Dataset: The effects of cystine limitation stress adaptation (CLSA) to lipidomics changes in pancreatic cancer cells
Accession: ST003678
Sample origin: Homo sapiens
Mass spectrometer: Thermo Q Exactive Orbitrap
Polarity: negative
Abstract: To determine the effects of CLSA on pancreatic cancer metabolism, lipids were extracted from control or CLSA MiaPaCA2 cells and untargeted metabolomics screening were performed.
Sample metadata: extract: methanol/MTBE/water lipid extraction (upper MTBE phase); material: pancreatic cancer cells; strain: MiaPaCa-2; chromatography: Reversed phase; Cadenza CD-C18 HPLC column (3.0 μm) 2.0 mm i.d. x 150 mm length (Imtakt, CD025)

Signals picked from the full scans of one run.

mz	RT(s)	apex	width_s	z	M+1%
431.229	819	7.8e4	52	-	-
449.167	819	6.4e4	61	-	-
349.114	819	6.0e4	58	-	-
297.135	819	5.8e4	40	-	-
361.114	819	5.4e4	32	-	-
176.999	822	1.7e5	183	-	-
819.563	822	1.1e5	10	-	-
794.955	822	8.1e4	33	-	-
310.931	822	7.8e4	32	-	-
155.036	822	7.2e4	66	-	-
369.036	822	5.8e4	85	-	-
168.990	822	4.7e4	50	-	-
144.068	824	7.7e4	47	-	-
417.140	824	5.2e4	19	-	-
860.572	827	1.7e5	33	1	47
281.026	827	6.7e4	26	-	-
241.181	827	5.8e4	25	-	-
704.491	830	1.4e5	10	-	-
159.008	830	6.4e4	29	-	-
192.929	830	6.4e4	24	-	-
402.007	830	5.7e4	31	-	-
225.000	830	5.2e4	19	-	-
207.932	832	2.7e5	20	-	-
190.929	832	1.1e5	21	-	-
383.015	832	5.4e4	32	-	-
702.476	835	7.9e4	14	-	-
820.518	835	6.3e4	12	-	-
738.435	835	6.3e4	16	-	-
257.006	835	6.0e4	33	-	-
319.003	835	5.6e4	33	-	-
619.299	835	5.0e4	21	-	-
736.437	838	2.4e5	12	-	-
772.518	838	8.8e4	16	-	-
673.449	838	6.8e4	14	-	-
400.910	838	5.9e4	23	-	-
523.240	838	4.9e4	36	-	-
650.443	841	1.9e5	13	-	-
714.476	841	1.5e5	15	-	-
858.557	841	1.1e5	10	-	-
681.421	841	9.2e4	13	-	-
763.518	841	7.8e4	20	-	-
842.562	841	7.6e4	9	-	-
589.250	841	6.8e4	14	-	-
165.056	841	5.6e4	26	-	-
233.067	841	5.0e4	100	-	-
417.017	841	4.8e4	22	-	-
893.544	844	8.9e4	18	-	-
385.112	844	8.2e4	33	-	-
726.370	844	6.5e4	42	-	-
583.261	844	6.4e4	30	-	-
304.112	844	6.0e4	38	-	-
465.018	844	6.0e4	110	-	-
444.973	844	5.5e4	27	-	-
884.572	846	1.4e5	17	1	57
349.013	846	6.7e4	43	-	-
549.218	846	5.2e4	38	-	-
153.020	846	5.1e4	30	-	-
443.193	846	5.1e4	84	-	-
818.560	848	1.7e5	11	1	48
697.426	848	1.1e5	27	-	-
429.139	848	9.4e4	51	-	-
591.267	848	7.3e4	30	-	-
910.586	848	6.1e4	16	-	-
461.166	848	5.3e4	15	-	-
449.240	848	5.1e4	15	-	-
341.124	848	5.0e4	16	-	-
780.545	850	7.3e4	11	-	-
822.554	850	6.7e4	9	-	-
153.057	850	6.3e4	56	-	-
215.166	850	5.3e4	33	-	-
255.160	850	5.1e4	35	-	-
301.239	850	5.0e4	19	-	-
551.270	852	8.4e4	33	-	-
491.250	852	7.5e4	70	-	-
216.013	852	6.2e4	40	-	-
166.052	852	5.8e4	24	-	-
199.135	852	5.0e4	51	-	-
806.564	855	2.6e5	12	-	-
371.096	855	6.4e4	29	-	-
559.240	855	6.1e4	101	-	-
436.193	855	6.0e4	22	-	-
776.469	855	5.6e4	18	-	-
158.055	855	4.8e4	13	-	-
766.530	857	4.4e5	10	1	45
405.140	857	6.0e4	16	-	-
222.984	857	5.2e4	31	-	-
478.873	857	5.0e4	73	-	-
862.588	859	3.5e5	18	1	55
506.362	859	2.3e5	13	-	-
521.224	859	7.9e4	53	-	-
531.207	859	6.5e4	31	-	-
676.463	859	6.3e4	18	-	-
591.303	859	5.3e4	61	-	-
451.219	859	5.2e4	21	-	-
415.021	859	5.1e4	44	-	-
836.573	862	5.3e5	18	-	-
796.518	862	1.4e5	16	-	-
565.251	862	8.8e4	53	-	-
290.133	862	7.4e4	27	-	-
838.578	862	7.2e4	16	-	-
